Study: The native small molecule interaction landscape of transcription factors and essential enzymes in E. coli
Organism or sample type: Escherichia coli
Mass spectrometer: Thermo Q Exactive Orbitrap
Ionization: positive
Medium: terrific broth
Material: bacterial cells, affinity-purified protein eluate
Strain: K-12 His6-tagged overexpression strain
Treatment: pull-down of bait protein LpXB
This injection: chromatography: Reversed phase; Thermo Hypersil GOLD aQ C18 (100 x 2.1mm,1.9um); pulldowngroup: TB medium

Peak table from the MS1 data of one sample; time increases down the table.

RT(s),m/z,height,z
140,178.158,2.3e4,-
141,235.331,5.8e4,-
141,476.007,4.1e4,-
143,162.906,4.9e4,-
144,709.150,1.2e5,-
144,134.117,3.9e4,-
144,1391.367,3.5e4,-
144,242.877,2.7e4,-
145,326.858,3.9e4,-
145,219.085,3.0e4,-
145,198.039,2.8e4,-
145,704.798,2.3e4,-
146,156.954,3.2e4,-
148,241.231,8.2e4,-
149,709.185,6.0e4,-
149,242.028,5.9e4,-
149,146.153,5.7e4,-
149,279.264,4.2e4,-
149,222.962,3.4e4,-
150,156.918,3.3e4,-
151,217.047,9.5e4,-
153,158.986,5.4e4,-
153,238.247,3.2e4,-
154,115.964,7.6e4,-
155,263.069,3.6e4,-
155,242.218,2.4e4,-
157,134.972,3.0e4,-
159,323.162,1.2e5,-
159,116.962,1.0e5,-
159,199.073,9.9e4,-
159,293.172,7.5e4,-
159,261.883,5.0e4,-
159,430.006,4.8e4,-
159,139.987,4.3e4,-
159,117.959,4.1e4,-
159,367.148,4.1e4,-
159,457.996,3.7e4,-
159,552.808,3.5e4,-
160,156.990,1.0e5,-
160,183.042,3.1e4,-
